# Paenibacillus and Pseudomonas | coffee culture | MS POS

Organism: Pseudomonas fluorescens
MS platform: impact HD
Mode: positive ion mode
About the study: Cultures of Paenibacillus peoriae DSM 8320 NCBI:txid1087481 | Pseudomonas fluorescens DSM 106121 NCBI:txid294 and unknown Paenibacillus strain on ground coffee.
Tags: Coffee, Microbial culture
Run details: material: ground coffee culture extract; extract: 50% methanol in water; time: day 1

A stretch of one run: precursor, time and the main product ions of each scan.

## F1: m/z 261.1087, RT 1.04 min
mz_values = { 98.929, 116.944, 261.109, 134.958, 259.087, 163.006, 152.972, 148.076, 120.040, 176.037, 158.962, 216.075, 202.058, 95.998, 158.061, 132.042, 186.060, 176.976, 259.125, 134.023, 173.045, 174.059, 122.020, 121.024, 161.044, 218.051, 217.046, 152.031, 148.037, 107.025, 108.000, 159.055, 244.069, 242.059, 146.024, 200.080 };
intensity_values = { 10000, 4255, 3135, 1893, 1213, 1069, 908, 790, 717, 650, 647, 647, 642, 614, 606, 599, 563, 529, 527, 499, 499, 496, 491, 483, 471, 461, 458, 450, 427, 414, 404, 399, 396, 384, 381, 379 };

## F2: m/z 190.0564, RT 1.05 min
mz_values = { 190.057, 146.024, 162.057, 147.031, 133.013, 160.041, 148.039, 111.995, 134.020, 144.043, 132.040, 145.041, 122.019, 188.042, 91.007, 120.040, 188.079, 118.024, 130.027, 146.050, 123.024, 108.001, 144.007, 163.061, 128.009, 117.025, 172.044, 150.055, 131.014, 143.035, 138.027, 134.057, 110.018, 116.013, 161.041, 105.026 };
intensity_values = { 10000, 3162, 2418, 2362, 1572, 1549, 1011, 834, 801, 796, 695, 634, 624, 609, 533, 509, 491, 473, 451, 450, 438, 427, 427, 420, 399, 384, 366, 340, 333, 327, 320, 318, 317, 317, 309, 305 };

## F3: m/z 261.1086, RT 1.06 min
mz_values = { 98.929, 116.944, 261.108, 134.958, 148.076, 202.059, 188.041, 216.038, 174.060, 259.091, 152.970, 134.020, 190.056, 120.042, 108.002, 148.037, 167.049, 107.029, 161.032, 188.071, 136.038, 200.042, 176.978, 216.075, 133.039, 194.992, 181.042, 175.064, 215.062, 132.042, 244.073, 164.036, 171.059, 201.068, 124.951, 176.040 };
intensity_values = { 10000, 5347, 4170, 2166, 1448, 1042, 1007, 815, 798, 759, 662, 641, 625, 590, 585, 585, 582, 558, 521, 521, 513, 510, 502, 497, 494, 489, 486, 483, 475, 470, 459, 457, 449, 438, 427, 425 };

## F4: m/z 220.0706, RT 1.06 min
mz_values = { 98.929, 220.070, 116.944, 218.055, 164.037, 134.958, 178.018, 174.058, 108.001, 218.092, 162.058, 176.039, 148.038, 122.019, 146.024, 134.022, 202.059, 176.070, 159.036, 172.043, 132.041, 192.071, 175.058, 175.030, 160.040, 109.007, 158.059, 123.003, 146.059, 80.984, 200.043, 133.012, 161.050, 172.079, 123.027, 163.062 };
intensity_values = { 10000, 6040, 5103, 4790, 4092, 3555, 3354, 3271, 3262, 3145, 2480, 2375, 2279, 1952, 1777, 1750, 1708, 1511, 1484, 1415, 1406, 1389, 1318, 1218, 1205, 1201, 1175, 1157, 1135, 1122, 1052, 1048, 995, 995, 991, 943 };

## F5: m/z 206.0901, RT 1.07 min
mz_values = { 148.040, 206.089, 134.020, 204.073, 204.039, 149.048, 146.024, 162.057, 160.042, 107.028, 163.064, 161.047, 132.042, 94.967, 120.039, 147.030, 126.996, 162.022, 176.079, 160.075, 96.000, 145.039, 144.042, 146.056, 133.039, 106.022, 122.019, 136.039, 108.037, 118.023, 121.043, 123.004, 133.016, 120.003, 109.012, 172.043 };
intensity_values = { 10000, 7124, 4836, 3948, 3782, 3130, 2795, 2693, 2384, 2167, 1793, 1644, 1593, 1530, 1484, 1410, 1364, 1364, 1278, 1266, 1232, 1226, 1215, 1175, 1152, 1140, 1129, 1129, 1106, 1089, 1089, 1083, 1077, 1060, 1049, 1037 };

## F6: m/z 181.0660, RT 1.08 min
mz_values = { 133.037, 121.034, 124.010, 122.042, 135.053, 134.041, 108.026, 132.030, 109.032, 107.017, 150.042, 134.020, 96.009, 145.040, 118.023, 98.930, 163.052, 106.020, 125.030, 123.050, 162.057, 147.032, 131.023, 109.011, 136.040, 147.053, 94.018, 119.020, 135.006, 123.026, 120.027, 91.007, 135.026, 153.067, 126.013, 149.037 };
intensity_values = { 10000, 8735, 3191, 2327, 1643, 989, 898, 839, 767, 711, 669, 664, 635, 459, 452, 448, 447, 436, 396, 389, 385, 363, 339, 327, 325, 322, 314, 309, 308, 306, 297, 294, 283, 251, 250, 243 };

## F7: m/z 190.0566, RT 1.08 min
mz_values = { 190.056, 146.024, 162.058, 147.032, 160.041, 148.039, 133.014, 145.041, 134.020, 108.001, 144.043, 110.018, 188.038, 146.052, 118.025, 132.041, 94.017, 172.042, 120.040, 136.001, 111.996, 91.005, 134.055, 122.018, 188.071, 173.042, 175.032, 128.009, 161.047, 133.037, 150.055, 120.003, 162.019, 80.984, 157.043, 126.987 };
intensity_values = { 10000, 2712, 2037, 1648, 1014, 899, 868, 847, 803, 767, 725, 719, 521, 491, 489, 488, 391, 376, 355, 349, 337, 315, 313, 307, 297, 285, 283, 261, 242, 239, 234, 225, 215, 210, 209, 207 };

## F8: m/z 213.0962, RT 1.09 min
mz_values = { 149.071, 135.053, 123.051, 147.056, 132.920, 150.932, 177.071, 134.045, 122.044, 151.049, 121.033, 107.016, 142.916, 120.027, 195.087, 133.038, 80.983, 148.060, 152.035, 132.030, 159.056, 139.049, 138.089, 103.009, 138.036, 166.052, 144.034, 98.930, 126.015, 145.039, 153.022, 80.000, 137.035, 150.075, 136.056, 150.057 };
intensity_values = { 10000, 9702, 5542, 5225, 4165, 3765, 3721, 2085, 2035, 1942, 1892, 1799, 1749, 1720, 1671, 1503, 1400, 1242, 1099, 1089, 1060, 991, 872, 789, 759, 739, 729, 715, 715, 700, 700, 690, 690, 670, 636, 631 };

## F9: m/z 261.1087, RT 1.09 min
mz_values = { 98.930, 261.109, 116.943, 134.958, 214.057, 259.093, 152.973, 188.043, 148.076, 216.079, 110.015, 204.071, 132.040, 194.987, 158.064, 186.058, 189.046, 244.072, 158.963, 107.026, 172.043, 164.038, 146.021, 163.005, 160.041, 102.923, 176.973, 149.076, 176.039, 108.001, 134.022, 181.067, 146.058, 111.000, 175.055, 120.039 };
intensity_values = { 10000, 5601, 3728, 2357, 1066, 1066, 737, 712, 707, 660, 603, 600, 589, 548, 546, 535, 524, 521, 515, 510, 499, 486, 477, 458, 456, 450, 445, 439, 431, 417, 415, 409, 404, 398, 398, 396 };

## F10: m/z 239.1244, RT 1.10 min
mz_values = { 98.929, 163.004, 116.943, 135.007, 116.992, 170.966, 188.976, 88.990, 149.025, 136.040, 134.958, 192.071, 192.040, 144.988, 107.006, 150.020, 96.035, 152.951, 163.057, 142.966, 120.041, 95.999, 230.993, 160.978, 178.039, 150.053, 164.038, 121.025, 151.006, 148.039, 124.949, 160.041, 149.002, 147.056, 147.037, 122.019 };
intensity_values = { 10000, 6182, 6147, 3020, 2959, 2839, 2428, 2235, 2079, 2023, 1954, 1736, 1722, 1716, 1660, 1405, 1385, 1385, 1255, 1180, 1149, 1086, 1080, 1068, 1042, 1024, 1017, 986, 980, 930, 886, 880, 868, 849, 843, 830 };

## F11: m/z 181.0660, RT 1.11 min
mz_values = { 133.037, 121.035, 122.042, 135.053, 124.010, 108.024, 134.042, 109.031, 107.016, 163.053, 145.038, 125.032, 150.042, 134.021, 98.929, 122.019, 79.998, 123.049, 136.038, 111.013, 94.017, 95.015, 120.027, 181.067, 137.032, 110.016, 135.025, 106.021, 132.032, 149.034, 92.997, 119.016, 162.058, 126.013, 70.013, 164.035 };
intensity_values = { 10000, 8628, 2751, 2100, 1133, 867, 716, 646, 638, 629, 520, 497, 404, 394, 380, 375, 368, 360, 329, 321, 318, 297, 278, 276, 272, 260, 252, 245, 238, 235, 225, 221, 219, 218, 208, 199 };

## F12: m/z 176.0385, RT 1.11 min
mz_values = { 174.059, 133.013, 144.043, 108.001, 176.039, 130.027, 148.039, 131.033, 80.984, 146.023, 134.021, 146.060, 79.999, 120.039, 107.028, 132.041, 126.016, 158.026, 147.031, 103.009, 173.052, 95.998, 104.006, 118.023, 159.031, 147.058, 94.019, 91.007, 160.038, 162.057, 109.007, 125.007, 98.929, 117.016, 128.021, 145.046 };
intensity_values = { 10000, 4873, 3823, 3760, 3716, 3220, 2703, 2588, 2350, 2279, 2234, 1868, 1639, 1447, 1425, 1180, 1070, 938, 895, 884, 804, 764, 750, 723, 674, 670, 626, 616, 573, 562, 535, 511, 508, 457, 443, 443 };

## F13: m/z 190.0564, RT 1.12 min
mz_values = { 190.057, 162.058, 146.022, 147.030, 148.038, 133.014, 108.000, 120.038, 160.042, 122.019, 134.021, 117.017, 144.046, 80.983, 146.049, 123.027, 188.076, 110.017, 160.074, 91.007, 177.047, 188.041, 174.021, 145.038, 130.024, 136.037, 138.027, 154.028, 132.007, 133.038, 132.035, 92.003, 174.059, 150.055, 172.042, 120.002 };
intensity_values = { 10000, 2734, 2585, 1602, 1343, 1084, 1046, 1032, 987, 947, 940, 663, 641, 632, 589, 576, 573, 542, 540, 526, 513, 483, 481, 452, 429, 427, 414, 407, 376, 369, 364, 360, 360, 355, 355, 353 };

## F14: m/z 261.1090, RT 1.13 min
mz_values = { 98.930, 261.108, 116.944, 134.958, 148.077, 152.972, 259.094, 216.074, 95.998, 146.060, 174.051, 163.006, 122.020, 259.123, 158.062, 164.034, 120.038, 214.058, 108.001, 176.974, 132.040, 175.063, 202.059, 136.036, 230.057, 188.079, 160.040, 144.044, 121.047, 160.079, 133.039, 181.062, 217.071, 201.076, 203.061, 121.024 };
intensity_values = { 10000, 5146, 4070, 1730, 1677, 1315, 1255, 1125, 1002, 797, 771, 720, 688, 682, 679, 676, 668, 613, 596, 596, 558, 541, 538, 498, 495, 492, 486, 463, 455, 449, 443, 414, 411, 406, 406, 403 };

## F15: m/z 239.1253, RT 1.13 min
mz_values = { 98.929, 163.005, 116.944, 135.006, 170.964, 148.041, 188.976, 134.959, 152.950, 152.973, 116.992, 98.050, 144.991, 149.024, 96.036, 163.053, 178.043, 88.990, 193.040, 193.066, 206.990, 150.056, 164.038, 152.070, 95.997, 177.071, 166.053, 133.038, 94.017, 177.021, 147.028, 230.993, 161.033, 124.951, 147.054, 191.056 };
intensity_values = { 10000, 8267, 4683, 4475, 2595, 2395, 2244, 1929, 1813, 1698, 1661, 1655, 1637, 1602, 1418, 1365, 1304, 1298, 1171, 1171, 1140, 1134, 1116, 1104, 1061, 1049, 1037, 1000, 989, 989, 977, 977, 958, 928, 916, 916 };

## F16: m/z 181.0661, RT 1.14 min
mz_values = { 133.037, 121.035, 122.042, 135.053, 108.025, 134.041, 109.032, 124.010, 107.016, 120.027, 145.038, 118.020, 134.022, 132.030, 150.045, 125.030, 149.035, 94.018, 111.012, 163.052, 79.999, 91.007, 147.031, 123.045, 122.019, 98.930, 116.945, 131.020, 110.019, 135.006, 93.000, 108.000, 136.036, 95.012, 153.066, 70.012 };
intensity_values = { 10000, 7993, 2399, 1785, 1166, 1043, 878, 870, 714, 576, 550, 522, 500, 477, 469, 403, 382, 381, 374, 362, 360, 279, 268, 255, 250, 245, 240, 235, 231, 228, 207, 197, 190, 188, 185, 178 };

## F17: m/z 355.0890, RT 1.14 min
mz_values = { 163.005, 135.005, 144.992, 164.008, 116.992, 123.004, 165.019, 195.057, 136.011, 88.991, 145.994, 107.005, 111.001 };
intensity_values = { 10000, 1656, 1276, 1027, 493, 316, 270, 171, 162, 142, 134, 124, 101 };

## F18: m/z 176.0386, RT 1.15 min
mz_values = { 174.060, 133.014, 148.039, 176.039, 130.025, 144.045, 108.000, 134.020, 131.033, 80.983, 107.030, 146.059, 146.026, 132.041, 120.040, 160.040, 126.015, 159.035, 79.999, 147.030, 145.048, 149.044, 106.020, 117.017, 162.055, 95.997, 109.007, 116.941, 98.932, 93.011, 173.050, 104.006, 94.020, 163.064, 133.037, 125.005 };
intensity_values = { 10000, 5698, 3877, 3784, 3323, 3120, 2876, 2751, 2527, 2397, 2052, 2050, 1992, 1409, 1326, 1103, 1064, 1061, 956, 944, 892, 766, 703, 664, 631, 628, 586, 583, 574, 568, 568, 538, 535, 511, 493, 481 };

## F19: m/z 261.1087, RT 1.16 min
mz_values = { 98.929, 116.944, 261.110, 134.958, 148.075, 174.058, 175.058, 158.961, 216.077, 152.972, 190.055, 108.003, 160.041, 176.975, 214.059, 91.005, 136.023, 123.004, 147.030, 244.067, 259.121, 213.078, 187.069, 216.039, 194.989, 146.060, 195.058, 122.021, 150.935, 139.964, 166.055, 188.075, 200.042, 188.041, 164.039, 200.077 };
intensity_values = { 10000, 3665, 3645, 2130, 1594, 935, 680, 675, 647, 586, 581, 574, 561, 523, 515, 500, 498, 495, 495, 473, 465, 455, 445, 404, 394, 392, 387, 384, 379, 369, 369, 364, 354, 349, 341, 341 };

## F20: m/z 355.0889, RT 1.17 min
mz_values = { 163.005, 135.006, 144.992, 164.009, 116.991, 123.003, 165.019, 136.009, 88.991, 195.059, 145.995, 111.001 };
intensity_values = { 10000, 1609, 1329, 953, 432, 329, 250, 211, 180, 170, 127, 104 };

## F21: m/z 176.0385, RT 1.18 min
mz_values = { 174.059, 176.038, 133.014, 108.001, 144.044, 148.039, 80.985, 130.025, 146.059, 146.023, 126.014, 134.021, 160.041, 107.029, 131.032, 95.998, 98.930, 120.039, 132.920, 103.010, 149.044, 158.025, 147.035, 108.036, 91.009, 173.053, 159.034, 153.005, 93.011, 132.039, 125.006, 160.063, 145.049, 105.013, 161.052, 150.055 };
intensity_values = { 10000, 3093, 3071, 2467, 1676, 1544, 1017, 983, 948, 927, 767, 756, 742, 709, 699, 620, 569, 546, 443, 416, 405, 400, 384, 356, 332, 274, 267, 253, 248, 248, 237, 227, 224, 219, 211, 210 };

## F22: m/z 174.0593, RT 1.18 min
mz_values = { 174.060, 144.044, 131.033, 130.026, 133.013, 148.040, 146.023, 108.000, 146.060, 159.034, 120.041, 95.998, 145.045, 132.042, 80.983, 126.016, 93.013, 158.026, 98.931, 103.010, 107.031, 125.005, 80.000, 134.021, 161.050, 147.030, 147.053, 172.040, 157.044, 160.031, 133.040, 116.945, 115.013, 116.008, 143.037, 119.999 };
intensity_values = { 10000, 3762, 2517, 1531, 1361, 1353, 1350, 1212, 1196, 1172, 1095, 1047, 1002, 792, 710, 699, 673, 643, 590, 574, 572, 569, 505, 449, 439, 407, 401, 393, 385, 383, 375, 332, 324, 322, 316, 279 };

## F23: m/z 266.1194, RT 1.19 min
mz_values = { 207.037, 163.005, 135.005, 144.992, 208.042, 95.998, 164.008, 116.990, 264.140, 266.117, 264.102, 134.021, 123.003, 204.034, 175.064, 150.055, 136.008, 176.040, 148.040, 165.011, 136.039, 123.998, 221.099, 120.039, 190.055, 105.985, 149.041, 88.991, 161.030, 102.923, 152.035, 107.026, 109.007, 164.035, 219.124, 195.056 };
intensity_values = { 10000, 9702, 1436, 1324, 880, 745, 679, 528, 453, 406, 383, 378, 350, 280, 278, 277, 267, 267, 261, 255, 253, 251, 236, 235, 207, 202, 202, 194, 194, 186, 182, 180, 179, 179, 175, 174 };

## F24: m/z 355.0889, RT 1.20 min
mz_values = { 163.005, 135.005, 144.991, 164.009, 116.991, 165.020, 123.004, 145.995, 88.991, 136.009, 181.020, 107.005 };
intensity_values = { 10000, 1732, 1476, 1082, 524, 296, 202, 162, 144, 143, 117, 103 };

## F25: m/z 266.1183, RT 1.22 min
mz_values = { 207.038, 163.005, 135.005, 144.991, 208.042, 164.008, 116.991, 95.998, 221.103, 266.120, 264.103, 120.040, 190.059, 123.006, 152.032, 162.057, 164.040, 150.054, 123.999, 264.141, 220.071, 176.042, 148.041, 136.038, 145.997, 150.020, 107.027, 182.968, 191.058, 246.089, 194.052, 174.023, 160.043, 221.135, 163.092, 136.003 };
intensity_values = { 10000, 9561, 1465, 1353, 1183, 1147, 705, 560, 416, 409, 389, 370, 365, 352, 347, 346, 341, 335, 311, 307, 277, 275, 262, 256, 256, 236, 228, 221, 215, 215, 207, 206, 203, 198, 197, 194 };

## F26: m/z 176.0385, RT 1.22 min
mz_values = { 174.060, 133.014, 144.044, 176.038, 131.033, 148.040, 108.001, 159.034, 134.020, 80.983, 130.026, 107.028, 146.025, 132.040, 160.041, 98.931, 95.998, 146.060, 126.015, 120.041, 173.049, 158.025, 147.033, 103.008, 150.055, 92.000, 120.004, 125.007, 132.007, 162.055, 136.034, 91.006, 149.044, 79.998, 117.014, 145.050 };
intensity_values = { 10000, 6084, 3794, 3352, 2434, 2379, 2356, 2345, 2316, 2297, 2219, 2083, 1841, 1615, 1364, 1241, 1193, 1167, 1115, 1093, 934, 889, 875, 852, 826, 782, 759, 759, 752, 660, 630, 604, 559, 548, 515, 515 };

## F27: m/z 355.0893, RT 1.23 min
mz_values = { 163.005, 135.006, 144.992, 164.009, 116.991, 165.019, 123.004, 88.990, 136.009, 145.995, 111.002 };
intensity_values = { 10000, 1653, 1183, 1063, 557, 294, 215, 148, 121, 107, 102 };

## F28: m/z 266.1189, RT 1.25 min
mz_values = { 163.005, 207.037, 135.005, 144.991, 208.041, 95.998, 164.008, 116.990, 221.104, 176.037, 136.036, 264.106, 123.998, 190.057, 123.003, 134.022, 218.092, 108.003, 164.036, 120.040, 174.059, 145.996, 192.073, 110.029, 88.990, 162.020, 176.078, 162.055, 220.072, 98.931, 222.107, 129.030, 134.060, 172.045, 179.042, 121.045 };
intensity_values = { 10000, 9497, 1755, 1454, 1431, 980, 936, 493, 485, 354, 345, 337, 336, 331, 312, 300, 252, 248, 242, 225, 218, 215, 213, 202, 193, 193, 193, 190, 190, 184, 183, 182, 175, 173, 171, 168 };

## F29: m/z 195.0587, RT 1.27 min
mz_values = { 138.028, 195.059, 110.028, 123.002, 83.011, 139.031, 108.996, 132.919, 150.933, 111.012, 68.991, 111.031, 80.995 };
intensity_values = { 10000, 3032, 2384, 1345, 595, 556, 399, 175, 151, 140, 134, 125, 104 };

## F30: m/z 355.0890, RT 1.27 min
mz_values = { 163.005, 135.005, 144.992, 164.009, 116.992, 165.020, 123.003, 145.995, 88.990, 195.059, 107.005 };
intensity_values = { 10000, 1525, 1311, 974, 380, 263, 180, 142, 134, 109, 102 };
